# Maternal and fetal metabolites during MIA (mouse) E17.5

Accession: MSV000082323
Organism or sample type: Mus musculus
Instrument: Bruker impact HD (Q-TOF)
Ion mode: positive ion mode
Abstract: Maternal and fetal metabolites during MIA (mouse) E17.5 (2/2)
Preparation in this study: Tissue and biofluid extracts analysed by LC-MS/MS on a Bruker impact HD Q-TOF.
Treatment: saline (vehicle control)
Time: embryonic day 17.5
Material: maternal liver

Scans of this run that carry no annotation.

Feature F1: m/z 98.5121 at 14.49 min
87.0056, int 999
88.9545, int 125
90.0091, int 256
95.0117, int 194
96.0130, int 412

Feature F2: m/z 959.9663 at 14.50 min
194.8982, int 124
321.9268, int 147
335.1974, int 96
337.9272, int 170
357.3431, int 115
361.0886, int 96
491.6628, int 92
499.7061, int 160
501.4162, int 105
515.5544, int 105
544.0429, int 110
569.8014, int 92
640.7205, int 124
664.7794, int 124
669.7793, int 105
745.8087, int 165
749.6511, int 92
751.2438, int 92
812.7508, int 92
922.0035, int 280
958.0026, int 124
959.9601, int 999

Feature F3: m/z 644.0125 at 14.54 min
149.0111, int 80
230.9987, int 74
297.8808, int 71
329.3264, int 99
331.8685, int 74
364.8500, int 71
406.8985, int 99
414.3213, int 92
425.1784, int 83
433.8530, int 83
435.3120, int 68
444.8506, int 77
450.8171, int 89
474.7194, int 86
517.8759, int 99
521.3343, int 86
521.5203, int 102
526.5065, int 86
528.5805, int 68
546.9308, int 89
641.6308, int 86
644.0090, int 999

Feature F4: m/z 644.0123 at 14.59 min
85.0994, int 97
206.9901, int 75
330.2019, int 60
385.9058, int 66
398.8980, int 66
402.9858, int 63
418.7609, int 72
436.9128, int 60
476.8745, int 88
493.3305, int 100
507.1765, int 53
514.8543, int 106
527.0167, int 60
528.1430, int 60
538.2360, int 88
569.2997, int 66
572.3698, int 78
591.2262, int 97
591.7933, int 69
616.6207, int 66
631.7534, int 50
644.0074, int 999

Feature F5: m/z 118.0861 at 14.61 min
116.8768, int 114
116.9734, int 53
117.9691, int 79
118.0608, int 219
118.0867, int 999
118.1275, int 82

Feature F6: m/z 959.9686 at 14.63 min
113.0235, int 145
115.0328, int 81
254.9715, int 89
368.4143, int 77
384.9517, int 123
394.8395, int 81
492.7382, int 89
526.2297, int 106
557.8651, int 111
606.6216, int 94
625.7138, int 162
655.7357, int 89
791.6989, int 85
825.9346, int 85
840.7066, int 85
919.8601, int 89
921.8896, int 98
921.9543, int 166
922.0178, int 157
940.3894, int 102
957.9772, int 242
959.9611, int 999

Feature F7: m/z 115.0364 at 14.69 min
82.0152, int 130
97.9698, int 90
105.0551, int 49
108.9578, int 77
115.0381, int 999

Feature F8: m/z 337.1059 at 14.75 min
110.9944, int 658
174.8988, int 500
191.8779, int 568
195.0692, int 658
207.9992, int 409
227.1557, int 568
232.9386, int 318
244.9579, int 999
246.9483, int 386
247.9464, int 658
262.9417, int 522
262.9829, int 590
263.0085, int 454
265.0105, int 545
269.8585, int 341
278.0781, int 613
287.9590, int 568
291.0125, int 590
294.9626, int 590
311.8828, int 363
320.1010, int 772
321.2312, int 272

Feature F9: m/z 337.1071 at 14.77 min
131.0042, int 72
142.9591, int 41
153.0305, int 48
169.0150, int 43
184.9958, int 54
188.9260, int 86
205.9377, int 45
232.9377, int 61
239.0243, int 102
248.9408, int 54
261.0015, int 52
285.9859, int 54
290.9828, int 84
292.0585, int 39
294.9174, int 41
312.1222, int 48
314.9626, int 61
316.7845, int 72
320.2742, int 57
335.1181, int 39
335.1897, int 39
337.1081, int 999

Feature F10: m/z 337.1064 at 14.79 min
89.0551, int 79
115.0355, int 93
133.9676, int 72
157.9996, int 72
158.9997, int 86
167.0268, int 79
181.9747, int 69
185.9286, int 114
196.9316, int 79
227.0616, int 90
231.9422, int 103
239.0149, int 121
239.2389, int 65
244.9465, int 344
244.9926, int 76
251.0182, int 100
263.0016, int 269
280.9760, int 83
290.0174, int 158
326.8627, int 103
335.1459, int 65
337.1071, int 999

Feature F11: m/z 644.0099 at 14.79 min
303.0175, int 73
309.9135, int 106
317.9475, int 84
332.8486, int 73
345.2390, int 80
371.4219, int 146
435.8466, int 77
440.9910, int 91
447.2957, int 99
481.8375, int 80
495.3999, int 157
496.8484, int 121
503.8862, int 99
508.3097, int 121
508.8653, int 117
550.4888, int 88
550.9106, int 99
567.1826, int 99
580.3314, int 157
587.1538, int 117
606.2882, int 77
644.0123, int 999

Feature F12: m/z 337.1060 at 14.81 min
128.1542, int 114
145.0175, int 90
151.9711, int 126
156.0089, int 94
164.9859, int 150
172.0294, int 106
172.9023, int 75
178.1663, int 106
193.0054, int 122
214.9285, int 87
215.0037, int 126
225.2282, int 102
232.9749, int 94
244.9452, int 145
263.0028, int 145
268.9394, int 87
280.9345, int 87
281.0105, int 102
309.9528, int 90
324.6729, int 153
326.9127, int 87
337.1055, int 999

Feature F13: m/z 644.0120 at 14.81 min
239.0233, int 74
288.8565, int 68
330.8615, int 74
375.8252, int 77
417.3652, int 65
448.8404, int 62
451.8728, int 71
467.3464, int 65
469.4055, int 122
478.8731, int 98
479.3583, int 65
497.3154, int 65
506.9276, int 71
517.8987, int 65
526.8228, int 83
533.3388, int 161
550.3422, int 62
551.0688, int 65
578.0117, int 59
580.3821, int 101
608.5043, int 164
644.0080, int 999

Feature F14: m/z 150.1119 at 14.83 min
89.0577, int 126
99.0043, int 82
128.0164, int 256
132.0039, int 313
133.0477, int 96
135.1032, int 104
141.9568, int 82
142.9530, int 126
147.0262, int 109
150.1133, int 999

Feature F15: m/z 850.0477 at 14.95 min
155.9809, int 62
175.9912, int 79
236.9488, int 55
299.9290, int 75
328.9651, int 68
359.9529, int 106
420.3394, int 62
450.9722, int 55
523.9515, int 73
543.9649, int 99
547.6533, int 55
563.9756, int 152
564.9537, int 79
583.9613, int 68
650.5213, int 68
675.9750, int 365
693.9877, int 57
807.4401, int 71
807.9979, int 999
809.0108, int 141
809.9940, int 58
850.0444, int 714

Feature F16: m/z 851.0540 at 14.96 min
90.0140, int 59
245.9420, int 63
254.9669, int 70
319.9384, int 68
339.9413, int 79
359.9312, int 54
411.9420, int 60
431.9431, int 70
451.9524, int 87
452.9520, int 55
523.9589, int 67
543.9487, int 154
563.9605, int 70
675.9523, int 65
675.9895, int 119
690.2773, int 57
693.9810, int 60
695.9865, int 81
807.7186, int 55
808.0035, int 999
809.0152, int 127
851.0482, int 211

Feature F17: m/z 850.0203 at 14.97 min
563.9762, int 41
600.4753, int 34
614.7834, int 42
748.3254, int 45
757.4170, int 31
807.9957, int 999
809.0063, int 246

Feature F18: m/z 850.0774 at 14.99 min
175.9838, int 131
183.9503, int 67
237.9165, int 77
237.9404, int 69
245.9380, int 72
249.9080, int 72
263.9480, int 62
319.9317, int 226
358.3112, int 69
431.9507, int 116
451.9417, int 72
452.9362, int 80
544.9548, int 64
563.9097, int 85
563.9675, int 298
583.9755, int 80
613.8608, int 67
655.9686, int 90
675.9856, int 552
676.9933, int 85
693.9933, int 69
808.0050, int 999

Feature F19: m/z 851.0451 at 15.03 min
167.9325, int 101
185.9566, int 95
236.9621, int 168
245.9345, int 163
254.9692, int 101
299.9299, int 93
320.9190, int 152
359.9407, int 225
411.9438, int 101
451.9552, int 126
523.9461, int 140
543.9644, int 118
544.9698, int 87
563.9674, int 132
583.9718, int 205
675.9787, int 166
693.9936, int 84
768.0114, int 95
808.0005, int 999
809.9439, int 104
825.9736, int 95
851.0408, int 219
